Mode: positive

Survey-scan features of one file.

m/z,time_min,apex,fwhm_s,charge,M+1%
101.970,14.60,8.4e0,4,-,-
103.956,14.60,5.1e0,4,-,-
452.405,14.61,1.1e1,5,-,-
256.925,14.61,1.1e1,3,-,-
574.537,14.61,6.1e0,7,-,-
147.951,14.62,6.1e0,4,-,-
284.912,14.63,2.7e1,5,-,-
520.485,14.63,9.1e0,4,-,-
454.432,14.63,8.1e0,5,-,-
241.885,14.64,3.1e1,6,-,-
101.963,14.64,8.1e0,4,-,-
422.367,14.64,8.1e0,5,-,-
114.078,14.64,5.1e0,8,-,-
112.246,14.64,3.0e0,5,-,-
449.268,14.65,1.0e1,5,-,-
602.563,14.65,9.1e0,7,-,-
182.190,14.65,1.2e1,3,-,-
554.584,14.65,1.1e1,4,-,-
311.259,14.66,2.4e1,10,-,-
313.903,14.66,1.5e1,2,-,-
117.958,14.66,1.4e1,7,-,-
256.915,14.66,1.1e1,5,-,-
304.963,14.66,7.1e0,4,-,-
542.184,14.66,6.1e0,3,-,-
109.524,14.66,5.1e0,4,-,-
555.564,14.66,4.1e0,7,-,-
113.966,14.67,1.3e1,5,-,-
634.633,14.67,6.1e0,5,-,-
550.524,14.68,8.1e0,5,-,-
544.481,14.68,7.1e0,4,-,-
468.449,14.69,1.3e1,4,-,-
586.509,14.69,4.1e0,3,-,-
655.341,14.70,9.1e0,3,-,-
101.071,14.71,2.9e1,5,-,-
100.011,14.71,2.4e1,10,-,-
153.959,14.71,6.1e0,4,-,-
505.249,14.71,2.7e1,12,-,-
165.990,14.71,1.9e1,6,-,-
715.191,14.71,1.1e1,6,-,-
128.947,14.71,7.2e0,4,-,-
636.621,14.71,6.6e0,6,-,-
113.018,14.73,3.0e1,3,-,-
117.958,14.73,7.3e0,5,-,-
245.885,14.74,3.2e1,4,-,-
141.958,14.74,2.9e1,4,-,-
137.964,14.74,1.0e1,5,-,-
224.996,14.74,6.1e0,4,-,-
241.888,14.75,3.5e1,4,-,-
620.620,14.75,9.6e0,5,-,-
246.881,14.75,8.1e0,4,-,-
494.470,14.76,1.2e1,9,-,-
454.448,14.76,9.4e0,4,-,-
161.973,14.76,4.4e0,2,-,-
339.350,14.76,6.1e0,6,-,-
112.450,14.76,5.1e0,4,-,-
111.558,14.76,3.0e0,7,-,-
552.539,14.77,1.5e1,3,-,-
102.128,14.77,1.2e1,10,-,-
608.625,14.77,1.1e1,4,-,-
548.502,14.77,1.1e1,5,-,-
650.638,14.77,7.1e0,3,-,-
707.497,14.77,4.1e0,3,-,-
101.509,14.78,1.9e1,8,-,-
127.960,14.78,4.1e0,3,-,-
536.162,14.78,4.1e0,4,-,-
145.953,14.80,2.7e1,3,-,-
494.814,14.80,1.6e1,4,-,-
927.237,14.80,1.4e1,6,-,-
540.555,14.80,1.2e1,5,-,-
611.642,14.80,8.1e0,3,-,-
112.472,14.80,4.1e0,5,-,-
101.073,14.81,3.5e1,5,-,-
639.133,14.81,1.9e1,4,-,-
562.542,14.81,9.5e0,5,-,-
539.202,14.82,2.6e1,11,-,-
568.565,14.82,1.1e1,3,-,-
646.619,14.82,7.1e0,4,-,-
495.477,14.82,6.1e0,4,-,-
228.196,14.82,3.0e0,3,-,-
302.899,14.82,8.1e0,4,-,-
156.992,14.83,1.5e1,5,-,-
566.569,14.83,1.3e1,5,-,-
167.985,14.83,9.1e0,4,-,-
213.889,14.83,5.1e0,4,-,-
633.606,14.83,4.1e0,5,-,-
541.192,14.84,2.5e1,7,-,-
520.483,14.84,1.4e1,5,-,-
536.511,14.84,1.2e1,3,-,-
641.105,14.84,7.1e0,3,-,-
672.638,14.84,6.1e0,4,-,-
466.260,14.86,1.1e1,7,-,-
648.636,14.86,9.9e0,6,-,-
142.987,14.87,2.9e1,4,-,-
114.012,14.87,1.4e1,2,-,-
215.887,14.87,6.1e0,5,-,-
141.956,14.87,2.6e1,3,-,-
158.963,14.87,1.8e1,7,-,-
131.531,14.87,5.1e0,4,-,-
144.984,14.88,2.6e1,11,-,-
606.587,14.88,1.4e1,6,-,-
109.519,14.89,5.1e0,4,-,-
472.498,14.89,5.1e0,5,-,-
494.818,14.90,1.5e1,6,-,-
592.589,14.90,1.1e1,7,-,-
356.834,14.90,7.1e0,5,-,-
100.010,14.91,3.2e1,4,-,-
256.919,14.91,2.0e1,4,-,-
670.637,14.91,5.1e0,5,-,-
510.490,14.92,1.8e1,7,-,-
112.967,14.92,1.2e1,5,-,-
662.677,14.92,1.0e1,7,-,-
163.989,14.93,1.1e1,3,-,-
109.517,14.93,6.1e0,8,-,-
540.546,14.93,1.1e1,4,-,-
580.578,14.94,1.7e1,6,-,-
622.618,14.94,1.0e1,4,-,-
538.530,14.95,1.6e1,5,-,-
928.251,14.95,8.1e0,4,-,-
113.964,14.96,3.0e1,4,-,-
574.550,14.96,1.2e1,5,-,-
616.587,14.96,1.0e1,3,-,-
111.890,14.96,8.5e0,3,-,-
169.988,14.96,7.1e0,5,-,-
452.410,14.96,6.1e0,5,-,-
541.190,14.97,1.5e1,4,-,-
102.130,14.98,1.7e1,4,-,-
646.623,14.98,1.3e1,5,-,-
286.903,14.98,2.8e1,8,-,-
453.784,14.98,2.5e1,2,-,-
536.509,14.98,2.1e1,6,-,-
137.965,14.98,1.3e1,3,-,-
676.669,14.98,1.1e1,4,-,-
494.813,14.99,2.3e1,3,-,-
338.345,14.99,2.2e1,10,-,-
103.959,14.99,1.1e1,5,-,-
443.338,14.99,8.1e0,4,-,-
616.568,15.00,1.5e1,3,-,-
567.595,15.00,1.1e1,8,-,-
523.504,15.00,9.1e0,5,-,-
534.506,15.01,2.3e1,9,-,-
113.511,15.01,1.6e1,5,-,-
105.956,15.01,9.0e0,6,-,-
508.492,15.02,2.2e1,3,-,-
187.981,15.02,1.0e1,3,-,-
156.992,15.03,2.4e1,14,-,-
112.970,15.03,1.6e1,4,-,-
506.468,15.03,1.2e1,5,-,-
495.462,15.03,1.1e1,8,-,-
142.991,15.03,3.7e1,9,-,-
594.581,15.03,2.0e1,3,-,-
524.510,15.03,1.6e1,2,-,-
537.513,15.03,1.6e1,4,-,-
158.963,15.04,2.0e1,3,-,-
546.489,15.04,1.3e1,3,-,-
126.956,15.04,8.1e0,5,-,-
692.718,15.05,6.7e0,5,-,-
468.439,15.06,1.2e1,6,-,-
256.920,15.07,2.9e1,6,-,-
313.272,15.07,2.8e1,10,-,-
105.952,15.07,8.1e0,5,-,-
522.504,15.08,2.4e1,14,-,-
285.914,15.08,1.6e1,6,-,-
111.395,15.08,8.9e0,3,-,-
550.518,15.09,2.5e1,5,-,-
117.964,15.09,2.3e1,6,-,-
507.266,15.09,2.0e1,3,-,-
183.965,15.09,1.8e1,6,-,-
482.469,15.09,1.7e1,5,-,-
112.774,15.09,8.1e0,3,-,-
598.610,15.09,6.9e0,6,-,-
113.964,15.09,3.8e1,8,-,-
163.991,15.09,1.4e1,3,-,-
560.511,15.10,1.4e1,5,-,-
616.579,15.10,1.3e1,4,-,-
215.886,15.10,1.0e1,5,-,-
112.730,15.10,9.4e0,6,-,-
536.517,15.11,2.8e1,8,-,-
608.616,15.11,1.7e1,4,-,-
102.507,15.11,1.6e1,10,-,-
522.492,15.12,2.2e1,8,-,-
185.989,15.12,1.7e1,6,-,-
466.417,15.12,1.0e1,3,-,-
635.613,15.12,1.0e1,4,-,-
254.909,15.12,6.6e0,5,-,-
101.010,15.13,3.8e1,41,-,-
524.519,15.13,1.7e1,6,-,-
492.449,15.13,9.1e0,7,-,-
157.087,15.13,7.6e0,4,-,-
559.512,15.13,6.1e0,6,-,-
358.831,15.13,6.1e0,3,-,-
167.989,15.14,1.4e1,5,-,-
678.685,15.14,1.0e1,2,-,-
494.813,15.15,2.5e1,5,-,-
100.960,15.15,2.3e1,9,-,-
532.473,15.15,1.9e1,4,-,-
588.536,15.15,1.4e1,4,-,-
124.962,15.15,1.1e1,4,-,-
562.538,15.16,2.4e1,6,-,-
592.572,15.16,2.3e1,2,-,-
244.886,15.16,2.3e1,12,-,-
